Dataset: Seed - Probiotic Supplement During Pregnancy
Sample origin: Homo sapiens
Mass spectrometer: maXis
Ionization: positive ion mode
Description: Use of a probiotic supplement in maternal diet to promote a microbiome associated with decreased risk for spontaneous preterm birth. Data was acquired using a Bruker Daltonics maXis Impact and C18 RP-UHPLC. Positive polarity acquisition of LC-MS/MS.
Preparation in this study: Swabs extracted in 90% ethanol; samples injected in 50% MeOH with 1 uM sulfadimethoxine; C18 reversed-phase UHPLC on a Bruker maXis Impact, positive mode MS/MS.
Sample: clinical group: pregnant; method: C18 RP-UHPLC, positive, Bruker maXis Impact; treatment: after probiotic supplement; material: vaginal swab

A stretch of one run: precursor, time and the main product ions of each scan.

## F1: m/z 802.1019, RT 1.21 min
mz|int
165.0884|2
181.0834|100
182.0857|13
183.0996|39
184.1029|3
644.0172|6

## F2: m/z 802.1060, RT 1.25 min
mz|int
181.0833|100
182.0887|11
183.0995|29
184.1036|2
622.0343|2
644.0113|5

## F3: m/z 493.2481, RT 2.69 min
mz|int
251.1287|11
267.1526|5
390.2096|20
391.2082|5
433.2164|100
434.2170|22
435.2236|9
493.2462|20

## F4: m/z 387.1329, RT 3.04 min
mz|int
129.1015|4
136.0750|7
139.0050|4
143.1182|12
157.0170|3
177.0235|4
195.0332|51
196.0343|5
213.0431|100
214.0485|6
231.0536|50
232.0577|14
249.0650|12

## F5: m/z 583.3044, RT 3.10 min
mz|int
153.0278|4
267.1574|56
268.1579|8
337.1042|41
338.1104|5
399.1743|4
523.2714|100
524.2770|21
525.2687|4
558.0176|4

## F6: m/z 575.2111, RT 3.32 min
mz|int
86.0989|6
129.1007|4
181.0486|4
287.0543|3
443.1759|3
571.3213|7
572.3189|20
573.3261|5
575.2101|100

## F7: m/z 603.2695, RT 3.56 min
mz|int
209.0493|3
227.0595|58
228.0636|7
233.0772|1
245.0700|47
246.0747|5
263.0807|22
264.0851|2
397.1536|1
415.1641|100
416.1679|22
417.1691|4
419.1581|1
433.1737|2

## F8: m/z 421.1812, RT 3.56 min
mz|int
159.0932|3
167.0702|19
170.0585|2
171.1032|4
187.0748|4
201.0961|2
205.0865|2
209.0401|2
211.0920|2
215.0686|4
231.0495|5
231.0787|2
233.0758|100
234.0817|9
235.0987|2
249.0645|6
251.0835|6
303.1624|2
319.1485|2
337.1596|7
338.1599|2
339.1761|4
355.1719|7
365.1539|3
383.1638|28
384.1662|5
401.1714|3
421.1836|2

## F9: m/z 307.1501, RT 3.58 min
mz|int
137.0462|20
163.0247|4
227.1310|3
289.1422|11
307.1518|100

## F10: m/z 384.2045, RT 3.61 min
mz|int
181.0487|10
211.0388|10
316.0695|10
347.1750|9
384.2043|100

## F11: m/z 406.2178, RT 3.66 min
mz|int
89.0593|2
133.0882|2
136.0777|2
142.0636|3
161.0639|3
199.1017|3
201.0672|2
203.0718|3
381.1909|2
406.2176|100

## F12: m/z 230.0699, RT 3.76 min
mz|int
71.9510|1
77.0387|8
93.0006|3
100.9917|4
105.0339|57
106.0372|6
117.0018|6
118.9811|1
145.0168|9
147.9833|11
149.0602|17
150.0624|2
160.9913|100
161.9940|7
163.0296|2
164.9843|1
165.9933|4
179.0018|50
179.9729|2
180.0035|4
181.0377|2
184.0041|2
197.0129|29
198.0196|2
215.0231|6

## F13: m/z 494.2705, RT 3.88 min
mz|int
133.0870|2
271.1406|2
491.7658|4
494.2697|100

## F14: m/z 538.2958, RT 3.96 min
mz|int
89.0611|2
133.0878|2
277.0960|1
337.1006|1
535.2808|2
535.7852|1
538.2958|100

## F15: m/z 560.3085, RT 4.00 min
mz|int
89.0604|1
133.0871|1
144.0768|1
199.0226|2
240.1056|1
277.0940|1
337.1078|5
387.2177|2
388.2151|1
557.2903|1
557.8113|1
558.3104|1
560.3094|100

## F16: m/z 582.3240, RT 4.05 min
mz|int
177.1118|2
267.1587|3
337.1068|5
558.0087|5
582.3222|100

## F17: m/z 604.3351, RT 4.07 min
mz|int
337.1102|1
420.1121|1
601.3260|2
601.8288|3
604.3348|100

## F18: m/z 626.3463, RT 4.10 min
mz|int
177.1120|1
290.9354|2
332.9544|1
393.9713|2
394.9685|1
413.9821|1
414.9775|2
416.9740|2
456.9858|2
457.9933|1
458.9893|1
475.9890|1
476.9971|2
477.9845|2
478.9915|4
540.0080|3
541.0088|10
542.0125|3
559.0156|2
560.0195|1
622.0272|5
623.0309|100
623.8386|1
624.0344|28
626.3487|55

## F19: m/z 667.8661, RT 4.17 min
mz|int
133.0845|32
177.1137|16
622.0269|100

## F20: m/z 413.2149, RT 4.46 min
mz|int
413.2148|100

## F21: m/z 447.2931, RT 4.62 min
mz|int
160.9908|10
161.9926|4
179.0021|12
197.0112|7
261.1115|6
447.2939|100

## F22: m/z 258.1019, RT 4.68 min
mz|int
105.0334|100
131.0028|38
160.9915|72
163.0778|27
179.0039|51
197.0169|26
229.0475|34

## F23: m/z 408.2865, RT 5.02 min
mz|int
86.0742|3
95.0852|2
96.0473|2
109.1042|2
114.0666|100
115.0690|8
119.0852|2
121.1005|2
133.1013|3
137.0469|4
138.0410|2
151.1133|2
165.1292|5
179.1415|3
249.2187|3
277.2159|10
278.2213|3
295.2283|39
296.2293|6
392.2871|2
408.2833|6

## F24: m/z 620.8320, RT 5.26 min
mz|int
125.9908|3
269.9373|4
287.9450|3
289.9427|7
290.9283|3
291.9394|3
311.9490|3
329.9572|3
331.9543|8
333.9488|5
351.9582|8
352.9449|4
353.9558|4
373.9637|3
393.9711|21
395.9674|5
413.9759|12
415.9736|15
455.9880|20
456.9949|3
457.9826|5
475.9943|16
477.9896|35
478.9907|4
540.0067|100
541.0083|12
558.0181|33
559.0197|3

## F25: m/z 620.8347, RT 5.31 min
mz|int
125.9931|3
269.9377|6
274.9333|3
287.9465|3
289.9433|7
290.9270|3
291.9401|4
329.9579|4
331.9532|10
333.9503|4
351.9599|9
353.9588|4
373.9664|3
393.9704|22
395.9637|5
411.9831|4
413.9762|16
415.9748|11
416.9660|3
455.9865|20
457.9835|4
475.9930|24
477.9893|35
478.9800|4
540.0067|100
541.0105|12
558.0150|35
559.0244|5

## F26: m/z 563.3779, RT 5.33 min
mz|int
227.1293|7
385.3097|3
415.2271|3
561.3353|7
563.3752|100

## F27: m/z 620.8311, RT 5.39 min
mz|int
125.9914|3
269.9376|5
287.9490|3
289.9427|5
290.9292|4
291.9386|4
329.9598|3
331.9545|8
333.9522|3
349.9649|3
351.9600|8
353.9563|5
373.9642|3
393.9711|18
395.9648|5
411.9795|3
413.9793|9
415.9724|13
416.9654|3
455.9872|15
457.9846|5
475.9940|16
477.9905|35
478.9940|3
540.0062|100
541.0098|10
558.0175|33
559.0200|4

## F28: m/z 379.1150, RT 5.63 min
mz|int
377.2346|14
379.1159|100

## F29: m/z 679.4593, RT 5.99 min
mz|int
137.0439|3
311.1263|7
337.1046|4
365.1331|7
365.2325|3
642.3481|3
677.3788|6
677.4390|14
679.4625|100

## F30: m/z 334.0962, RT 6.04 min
mz|int
77.0391|3
105.0337|66
106.0373|6
147.9833|1
149.0598|100
150.0635|10
160.9911|41
161.9946|4
179.0017|25
180.0060|2
197.0121|10
198.0146|1
215.0229|3
249.0438|6
267.0537|3
327.0556|2

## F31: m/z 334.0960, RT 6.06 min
mz|int
77.0392|3
105.0336|70
106.0369|6
147.9838|1
149.0598|100
150.0633|11
160.9911|43
161.9944|3
179.0018|24
180.0053|2
197.0119|12
205.0182|1
215.0224|3
249.0442|7
267.0542|4
283.0275|1
327.0525|2

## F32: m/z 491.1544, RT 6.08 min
mz|int
77.0385|2
104.1075|5
105.0338|73
106.0372|6
124.9985|2
149.0599|100
150.0635|8
160.9912|22
179.0022|17
184.0733|24
197.0156|4
215.0249|2
223.0273|2
249.0445|11
267.0544|10
273.0761|5
285.0605|3
327.0545|5
334.0961|96
335.0979|10
336.0959|2
353.0728|5
371.0806|22
372.0848|8
389.0925|4
475.1071|66
476.1111|18
477.1161|4

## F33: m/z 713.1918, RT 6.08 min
mz|int
105.0346|2
149.0597|5
150.0609|1
160.9930|2
179.0022|2
249.0447|3
250.0467|2
267.0525|3
285.0659|2
337.1057|45
338.1082|17
339.1103|3
361.2323|2
371.0800|11
372.0847|4
373.0894|1
381.1274|2
389.0908|2
399.0755|100
400.0778|21
401.0807|3
403.0651|2
417.0857|15
418.0858|2

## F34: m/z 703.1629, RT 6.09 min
mz|int
149.0605|18
160.9918|10
179.0032|4
267.0602|10
337.1041|17
351.1906|6
353.0629|3
369.2020|4
373.2257|5
381.1295|6
389.0468|100
389.1021|3
389.2316|5
390.0512|22
391.0441|42
392.0476|7
407.0555|91
408.0650|24
409.0573|30
410.0487|3

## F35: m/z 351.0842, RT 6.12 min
mz|int
105.0333|23
133.1053|3
149.0600|100
150.0628|16
243.0929|4
307.1904|5
319.1929|8
337.2032|10
349.2358|4

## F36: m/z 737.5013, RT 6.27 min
mz|int
674.2897|3
735.4883|3
737.5030|100

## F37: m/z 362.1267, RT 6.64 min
mz|int
105.0336|100
106.0383|7
147.9838|3
160.9901|21
161.9933|2
163.0755|54
164.0796|6
179.0020|16
180.0047|2
197.0102|7
201.0201|3
215.0189|4
295.0867|2
341.0654|3

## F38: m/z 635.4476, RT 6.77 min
mz|int
89.0603|10
133.0842|11
319.1917|27
337.2076|22
339.1589|27
365.1353|100
366.1374|21
573.3981|66
574.4074|32
594.4567|20
632.3656|11
633.4038|22

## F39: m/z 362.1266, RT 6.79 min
mz|int
77.0394|2
91.0553|1
105.0335|100
106.0367|9
160.9908|28
161.9930|2
163.0751|61
164.0789|4
179.0011|18
180.0043|1
197.0114|8
215.0202|1
219.0348|1
243.0979|16
277.0761|2
323.0593|1
341.0681|2

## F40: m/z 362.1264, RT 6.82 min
mz|int
77.0394|2
105.0334|100
106.0366|9
147.9819|1
160.9905|32
161.9930|3
162.9977|1
163.0749|49
164.0782|7
179.0016|16
180.0036|2
182.9953|1
197.0120|6
215.0223|2
219.0301|1
237.0417|1
243.0983|17
244.1001|1
283.0256|2
323.0566|2

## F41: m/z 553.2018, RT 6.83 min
mz|int
105.0328|2
133.0846|2
233.0782|3
243.0897|2
287.1480|1
290.2082|1
319.1961|2
333.0302|1
333.0929|32
334.0932|7
335.0919|1
361.1281|2
363.1821|1
365.1318|2
431.1661|18
432.1657|3
525.2903|2
540.3029|1
550.6286|1
551.3131|13
551.4259|2
551.6561|4
553.2013|100

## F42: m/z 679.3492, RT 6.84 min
mz|int
105.0333|3
133.0859|7
144.0740|3
163.0747|8
295.0849|3
319.1927|62
320.1984|13
337.1020|27
337.2043|66
338.1061|5
338.2066|10
339.2486|7
341.2658|4
355.2113|8
365.1346|100
366.1377|25
367.1411|5
399.1089|10
400.1116|3
539.2946|4
557.3076|6
617.4228|11
618.4308|4
654.7119|3
661.3417|13
662.3365|9
677.4452|3
679.3467|76

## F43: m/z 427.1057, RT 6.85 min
mz|int
105.0333|100
160.9902|89
163.0729|60
179.0015|28
180.0027|9
197.0103|36
206.9959|8
215.0211|8
277.0729|7
283.0284|10
295.0871|9
301.0353|14
305.0694|33
319.1922|30
320.1981|14
323.0802|8
324.0738|7
337.2047|28
365.1367|12
366.1348|6
381.0964|16
382.1030|9
399.1120|31
427.1041|39

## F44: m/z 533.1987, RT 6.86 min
mz|int
105.0334|99
133.0873|10
160.9895|17
163.0750|100
164.0775|12
179.0013|15
197.0128|5
215.0196|5
261.0771|5
277.0760|7
283.0291|8
284.0302|7
301.0392|7
301.1063|18
319.0440|5
362.1243|36
365.1296|5
367.2846|5
381.0992|36
382.1025|13
399.1120|29
400.1095|9
401.1091|5
503.1349|91
504.1378|21
521.1447|17
522.1503|7
531.3412|6

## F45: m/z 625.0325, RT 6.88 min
mz|int
289.9421|1
331.9540|2
365.1338|1
393.9695|2
413.9757|2
415.9700|2
455.9859|3
475.9919|3
477.9876|5
540.0035|13
541.0060|2
558.0132|4
622.0258|100
622.6894|1
623.0287|21
625.0302|30

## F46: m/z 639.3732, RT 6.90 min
mz|int
89.0589|3
133.0857|3
147.0776|2
177.1122|2
247.2053|2
319.1917|12
320.1964|7
323.1855|1
337.2039|10
338.2067|10
339.2068|2
341.1943|1
343.2210|20
344.2215|3
355.2125|3
495.2509|1
521.9673|1
536.6406|2
536.9756|1
541.9654|2
595.3463|5
595.6801|3
596.0154|2
605.4493|2
636.4440|1
637.3657|3
637.7007|5
639.3732|100

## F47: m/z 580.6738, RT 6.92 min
mz|int
89.0603|2
121.0642|2
133.0869|3
144.0782|1
166.0910|1
177.1115|2
199.0949|1
233.0690|1
247.2068|1
271.1509|1
407.2033|2
451.2300|2
463.2505|1
495.2570|2
536.9833|1
537.3178|1
578.3623|7
578.6673|9
578.8677|5
579.0015|7
580.6726|100

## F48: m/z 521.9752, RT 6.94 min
mz|int
85.1019|2
89.0609|2
102.0669|2
121.0660|4
133.0859|4
144.0788|2
184.0752|2
189.0445|2
233.0732|3
247.2089|2
271.1536|3
359.2046|2
375.2025|2
407.2030|4
419.2266|2
451.2352|5
463.2536|2
490.3148|2
495.2597|3
507.2823|3
518.3763|3
519.3394|2
519.3806|12
519.9669|25
520.3039|22
520.3873|2
521.9750|100

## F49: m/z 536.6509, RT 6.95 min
mz|int
89.0605|5
121.0673|2
133.0875|4
147.0823|2
177.1162|3
189.0446|2
233.0702|3
262.1294|1
271.1582|2
287.1523|2
291.2322|1
319.1998|1
407.2082|2
419.2307|2
451.2289|3
463.2561|1
485.2709|1
495.2574|2
525.2890|2
534.3415|21
534.6434|18
534.8421|14
534.9781|15
536.6500|100

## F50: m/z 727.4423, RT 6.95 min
mz|int
89.0609|1
102.0686|1
121.0659|1
124.0822|1
133.0870|3
177.1136|1
247.2085|1
291.2338|1
724.4291|1
724.9326|1
725.4393|1
727.4404|100

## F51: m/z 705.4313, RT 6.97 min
mz|int
89.0614|1
121.0660|1
133.0873|2
177.1145|1
247.2097|1
291.2355|1
365.1378|1
702.4216|1
702.9216|1
705.4301|100
